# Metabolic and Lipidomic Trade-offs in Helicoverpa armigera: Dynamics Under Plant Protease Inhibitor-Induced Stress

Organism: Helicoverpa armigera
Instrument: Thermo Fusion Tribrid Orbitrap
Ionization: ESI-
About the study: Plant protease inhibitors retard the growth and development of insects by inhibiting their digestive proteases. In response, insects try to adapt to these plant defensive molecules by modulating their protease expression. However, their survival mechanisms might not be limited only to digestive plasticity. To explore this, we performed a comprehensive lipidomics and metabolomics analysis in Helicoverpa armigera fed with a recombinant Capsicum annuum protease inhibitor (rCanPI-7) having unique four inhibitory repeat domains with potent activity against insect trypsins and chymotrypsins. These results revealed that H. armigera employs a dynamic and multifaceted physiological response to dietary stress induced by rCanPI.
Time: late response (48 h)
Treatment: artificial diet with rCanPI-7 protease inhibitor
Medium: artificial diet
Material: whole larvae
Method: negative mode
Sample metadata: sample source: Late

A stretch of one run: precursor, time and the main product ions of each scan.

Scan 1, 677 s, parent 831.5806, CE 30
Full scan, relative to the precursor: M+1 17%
**<5%** 507.323
**5-25%** 168.043; 281.238; 284.258; 771.565
**25-60%** 281.248; 283.255
**>60%** 279.233; 280.236; 282.253

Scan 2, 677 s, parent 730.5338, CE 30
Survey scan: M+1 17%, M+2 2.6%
**<5%** 467.299; 468.299; 730.533
**5-25%** 140.011; 271.255
**25-60%** 269.249; 270.252; 281.239
**>60%** 279.233; 280.236

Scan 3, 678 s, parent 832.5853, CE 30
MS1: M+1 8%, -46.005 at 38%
**5-25%** 304.809; 604.177
**25-60%** 281.238; 281.249; 284.258; 772.566
**>60%** 279.233; 280.236; 282.254; 283.255

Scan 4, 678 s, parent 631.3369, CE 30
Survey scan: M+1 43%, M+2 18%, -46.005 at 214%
**>60%** 159.085

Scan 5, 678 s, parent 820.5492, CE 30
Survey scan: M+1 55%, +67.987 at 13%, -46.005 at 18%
**<5%** 148.814; 148.854
**5-25%** 148.824; 148.834; 148.845; 280.236; 282.251; 768.556
**>60%** 279.233; 281.249

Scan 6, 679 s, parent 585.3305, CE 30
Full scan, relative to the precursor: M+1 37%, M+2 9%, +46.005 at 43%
**>60%** 159.085

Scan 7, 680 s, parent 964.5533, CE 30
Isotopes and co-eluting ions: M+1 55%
**<5%** 82.936; 180.973; 281.248; 406.859; 406.893; 410.467; 433.523; 454.084; 529.089
**>60%** 112.985

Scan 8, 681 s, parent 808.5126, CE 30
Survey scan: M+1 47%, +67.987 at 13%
**<5%** 140.012; 478.293
**5-25%** 283.264; 740.524
**25-60%** 277.217; 281.249
**>60%** 279.233

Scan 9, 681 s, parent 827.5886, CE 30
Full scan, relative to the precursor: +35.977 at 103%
**<5%** 168.043; 277.218; 278.220; 281.249; 504.310; 505.313
**5-25%** 767.541
**>60%** 279.233; 280.236

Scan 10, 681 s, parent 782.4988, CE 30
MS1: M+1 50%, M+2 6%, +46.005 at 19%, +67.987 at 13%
**<5%** 196.038
**5-25%** 452.278; 714.508
**25-60%** 255.233
**>60%** 279.233

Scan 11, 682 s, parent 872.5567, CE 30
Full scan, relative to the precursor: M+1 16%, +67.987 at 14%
**5-25%** 113.989; 148.808; 148.818; 148.827; 148.837; 148.846; 148.855; 279.233; 280.236
**>60%** 112.985

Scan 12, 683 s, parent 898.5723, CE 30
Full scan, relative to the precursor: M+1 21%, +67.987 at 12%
**<5%** 272.118; 279.233; 281.247; 406.989; 407.020; 651.583; 727.208
**5-25%** 113.989; 114.989
**>60%** 112.985

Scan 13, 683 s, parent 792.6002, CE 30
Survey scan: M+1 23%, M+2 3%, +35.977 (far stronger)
**<5%** 169.046; 282.252; 731.572
**5-25%** 78.959; 255.233; 281.248; 462.299
**25-60%** 168.043
**>60%** 279.233; 732.575

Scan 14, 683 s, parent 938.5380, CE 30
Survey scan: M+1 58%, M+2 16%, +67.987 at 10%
**<5%** 101.059; 417.278; 445.308
**5-25%** 139.138; 220.258; 401.880; 606.495; 637.308; 701.357
**>60%** 112.985

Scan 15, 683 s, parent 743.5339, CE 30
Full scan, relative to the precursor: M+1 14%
**5-25%** 148.821; 148.840; 278.220; 283.255
**25-60%** 148.830; 281.237; 281.249
**>60%** 279.234; 280.237; 282.254

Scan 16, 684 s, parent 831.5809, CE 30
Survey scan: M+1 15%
**5-25%** 168.043; 278.220; 281.238; 284.256; 771.566
**25-60%** 281.249; 283.255
**>60%** 279.233; 280.236; 282.253

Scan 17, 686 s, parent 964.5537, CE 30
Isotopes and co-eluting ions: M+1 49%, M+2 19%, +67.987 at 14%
**<5%** 96.021; 113.847; 203.192; 261.072; 317.305; 407.072; 698.120; 708.391; 727.453
**>60%** 112.985

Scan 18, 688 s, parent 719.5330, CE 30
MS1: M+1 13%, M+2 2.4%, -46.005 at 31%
**<5%** 258.242; 454.284
**5-25%** 257.239; 719.534
**25-60%** 255.233; 256.237; 284.257
**>60%** 281.249; 282.252; 283.255

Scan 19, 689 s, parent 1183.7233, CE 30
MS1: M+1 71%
**<5%** 171.006; 695.463
**5-25%** 78.959; 277.217; 413.210; 415.225; 431.222; 433.236
**25-60%** 279.233
**>60%** 152.996

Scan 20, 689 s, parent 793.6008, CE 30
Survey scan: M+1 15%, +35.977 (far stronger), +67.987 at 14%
**5-25%** 78.959; 255.233; 278.221; 725.535; 732.575
**25-60%** 168.043; 277.217; 279.233; 280.236
**>60%** 733.579

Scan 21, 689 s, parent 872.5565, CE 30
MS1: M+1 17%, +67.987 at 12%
**5-25%** 113.989; 148.004; 148.811; 148.821; 148.849; 148.859; 281.248
**25-60%** 148.830; 148.840
**>60%** 112.985

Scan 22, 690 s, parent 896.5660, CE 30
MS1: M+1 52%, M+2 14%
**<5%** 279.234; 281.249
**>60%** 112.985

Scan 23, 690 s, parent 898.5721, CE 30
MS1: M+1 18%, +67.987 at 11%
**5-25%** 104.061; 131.823; 135.957; 281.249; 284.960; 340.704; 360.338; 419.492; 587.904
**>60%** 112.985

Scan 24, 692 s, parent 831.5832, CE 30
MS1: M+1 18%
**5-25%** 277.217; 278.220; 281.238; 284.258; 771.564
**25-60%** 281.249; 283.254
**>60%** 279.234; 280.237; 282.253

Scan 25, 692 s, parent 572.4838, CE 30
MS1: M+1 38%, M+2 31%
**>60%** 79.074; 94.028; 108.104; 161.948; 315.662; 331.332; 337.816; 384.190; 409.171; 478.361

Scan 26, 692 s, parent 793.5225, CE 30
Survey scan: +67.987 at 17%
**5-25%** 78.959; 148.836; 725.535; 732.576
**25-60%** 168.043; 278.221; 279.233; 280.237
**>60%** 277.217; 733.580

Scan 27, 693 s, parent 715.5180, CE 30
**<5%** 196.038; 452.278; 453.282; 715.515
**5-25%** 140.012; 256.236
**25-60%** 255.233
**>60%** 279.233; 280.236

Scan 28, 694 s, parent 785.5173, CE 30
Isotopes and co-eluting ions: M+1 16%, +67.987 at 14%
**<5%** 140.011; 279.234; 452.279; 770.542
**5-25%** 256.236; 453.282; 717.525
**25-60%** 255.233
**>60%** 281.249; 282.252

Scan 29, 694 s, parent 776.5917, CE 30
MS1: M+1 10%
**<5%** 169.046; 227.202
**5-25%** 78.959; 168.043; 253.217; 255.233; 281.249; 714.564; 715.568
**>60%** 716.571

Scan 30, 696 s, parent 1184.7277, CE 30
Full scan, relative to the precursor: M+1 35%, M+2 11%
**5-25%** 78.959; 171.006; 277.217; 280.236; 415.225; 431.222; 433.237; 434.239
**25-60%** 279.233
**>60%** 152.996

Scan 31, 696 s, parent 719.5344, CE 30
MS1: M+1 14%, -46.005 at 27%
**5-25%** 255.233; 257.240; 284.257; 462.141; 517.062; 584.784
**25-60%** 256.237
**>60%** 281.248; 282.252; 283.255

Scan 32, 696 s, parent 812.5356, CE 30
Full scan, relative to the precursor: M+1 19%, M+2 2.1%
**<5%** 482.316
**5-25%** 281.239; 281.250; 283.266; 284.268; 285.270; 744.547
**25-60%** 282.252
**>60%** 279.233; 280.236

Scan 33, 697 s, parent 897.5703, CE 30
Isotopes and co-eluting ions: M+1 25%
**<5%** 113.989; 158.089; 183.993; 334.024; 407.762; 421.362; 669.012; 685.185; 828.419
**>60%** 112.986

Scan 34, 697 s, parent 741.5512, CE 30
**<5%** 196.038
**5-25%** 140.012; 277.217; 278.221; 283.264; 284.268
**25-60%** 281.249; 282.252
**>60%** 279.233; 280.236

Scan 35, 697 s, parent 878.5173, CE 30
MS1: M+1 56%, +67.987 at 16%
**<5%** 112.985; 196.038
**5-25%** 480.310
**25-60%** 281.249; 283.264; 742.539
**>60%** 279.233

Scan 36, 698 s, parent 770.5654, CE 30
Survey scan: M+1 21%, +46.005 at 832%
**<5%** 282.251; 508.332
**5-25%** 140.012; 311.287; 770.564
**25-60%** 281.239; 309.280; 310.283
**>60%** 279.233; 280.236

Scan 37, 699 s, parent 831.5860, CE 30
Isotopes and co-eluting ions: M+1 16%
**5-25%** 102.956; 277.217; 278.220; 281.238; 771.566
**25-60%** 281.249; 283.254
**>60%** 279.233; 280.237; 282.253

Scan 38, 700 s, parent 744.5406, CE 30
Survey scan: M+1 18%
**<5%** 482.315
**5-25%** 140.012; 285.271; 744.546
**25-60%** 281.240; 282.252; 283.266; 284.268
**>60%** 279.233; 280.236

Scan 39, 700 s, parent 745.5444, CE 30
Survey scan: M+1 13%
**5-25%** 282.240; 282.252; 283.264; 285.271; 286.273; 745.547
**25-60%** 284.269
**>60%** 279.233; 280.236; 281.238

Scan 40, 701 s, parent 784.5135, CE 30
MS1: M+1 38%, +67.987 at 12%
**<5%** 277.217; 279.232; 452.279
**5-25%** 716.525
**25-60%** 255.233
**>60%** 281.249

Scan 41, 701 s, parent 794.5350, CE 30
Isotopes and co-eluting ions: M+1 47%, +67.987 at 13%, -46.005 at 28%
**<5%** 255.232; 278.220; 448.319
**5-25%** 168.043; 279.233; 466.330; 726.544
**25-60%** 734.590
**>60%** 277.217

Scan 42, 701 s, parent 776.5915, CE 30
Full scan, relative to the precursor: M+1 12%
**<5%** 78.959; 169.046; 281.249
**5-25%** 148.831; 168.043; 253.217; 255.232; 714.564; 715.570
**>60%** 716.573

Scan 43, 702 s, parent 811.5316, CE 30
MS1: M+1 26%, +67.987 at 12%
**<5%** 140.012; 480.310; 481.314
**5-25%** 281.249; 282.252; 284.268; 743.543
**25-60%** 283.264
**>60%** 279.233; 280.236

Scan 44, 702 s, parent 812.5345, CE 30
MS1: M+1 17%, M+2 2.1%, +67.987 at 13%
**<5%** 140.012; 481.311
**5-25%** 282.252; 283.266; 284.268; 285.271; 744.545
**25-60%** 281.237
**>60%** 279.233; 280.236

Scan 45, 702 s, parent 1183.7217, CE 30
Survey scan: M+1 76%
**<5%** 162.875
**5-25%** 78.959; 171.006; 277.218; 415.227; 431.219; 433.237; 1059.924
**>60%** 152.996; 279.233

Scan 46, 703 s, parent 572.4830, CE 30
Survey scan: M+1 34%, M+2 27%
**5-25%** 80.235; 139.554; 176.764; 177.392; 188.206; 206.746; 354.516; 384.597; 562.638
**>60%** 173.490

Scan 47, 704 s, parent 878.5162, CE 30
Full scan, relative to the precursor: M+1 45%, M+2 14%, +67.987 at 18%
**<5%** 112.985; 406.911; 451.848
**5-25%** 281.249; 480.309
**25-60%** 283.264; 742.540
**>60%** 279.233

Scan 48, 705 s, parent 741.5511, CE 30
**<5%** 140.011; 196.038
**5-25%** 277.217; 278.221; 283.264; 284.268
**25-60%** 281.249; 282.252
**>60%** 279.233; 280.236

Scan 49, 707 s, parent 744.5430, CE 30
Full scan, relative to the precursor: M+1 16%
**5-25%** 140.012; 281.250; 282.252; 285.271; 744.546
**25-60%** 281.239; 283.266; 284.268
**>60%** 279.233; 280.236

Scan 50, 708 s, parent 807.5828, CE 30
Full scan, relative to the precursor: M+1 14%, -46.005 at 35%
**5-25%** 168.043; 257.239; 258.241; 284.257; 747.578
**25-60%** 255.233; 256.236; 283.255
**>60%** 281.249; 282.252

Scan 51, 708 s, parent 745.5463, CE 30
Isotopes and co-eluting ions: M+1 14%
**5-25%** 282.240; 282.253; 283.264; 285.271; 286.274; 685.532
**25-60%** 281.237; 284.268
**>60%** 279.233; 280.236

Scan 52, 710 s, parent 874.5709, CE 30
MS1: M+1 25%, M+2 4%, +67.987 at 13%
**<5%** 113.852; 211.836; 529.018; 605.886; 788.840
**5-25%** 113.989; 114.990; 279.232; 281.249
**>60%** 112.985

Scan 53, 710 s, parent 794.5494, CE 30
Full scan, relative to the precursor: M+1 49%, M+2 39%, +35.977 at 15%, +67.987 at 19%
**<5%** 148.827; 148.837; 480.310
**5-25%** 168.043; 279.233; 744.558
**25-60%** 255.233; 277.217; 734.589
**>60%** 281.249

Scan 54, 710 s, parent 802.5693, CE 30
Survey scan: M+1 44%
**<5%** 168.043; 480.309
**5-25%** 742.537
**25-60%** 255.233
**>60%** 279.233

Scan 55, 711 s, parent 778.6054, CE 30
**<5%** 78.959; 169.046; 170.047; 227.201; 480.310
**5-25%** 168.043; 716.580; 717.584
**>60%** 255.233; 718.587

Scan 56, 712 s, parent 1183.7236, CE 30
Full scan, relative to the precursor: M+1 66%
**5-25%** 78.959; 277.217; 413.210; 415.226; 431.220; 433.236; 1053.803; 1164.938
**25-60%** 279.233
**>60%** 152.996

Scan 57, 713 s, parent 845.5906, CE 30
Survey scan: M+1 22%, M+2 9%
**<5%** 168.043; 198.832; 398.932; 491.750
**5-25%** 113.989; 114.989; 481.583; 537.578
**25-60%** 717.582
**>60%** 112.985

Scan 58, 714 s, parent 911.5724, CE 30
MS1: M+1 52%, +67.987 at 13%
**<5%** 131.940; 152.048; 159.010; 166.204; 216.242; 232.121; 540.593
**5-25%** 180.973
**25-60%** 715.577
**>60%** 112.985

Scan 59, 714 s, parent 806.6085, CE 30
**<5%** 482.316
**5-25%** 168.043; 257.239; 481.313; 746.579
**25-60%** 255.233; 256.236; 283.255
**>60%** 281.249; 282.252

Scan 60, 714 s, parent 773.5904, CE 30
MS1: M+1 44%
**<5%** 78.959; 301.166
**5-25%** 168.043
**>60%** 713.561
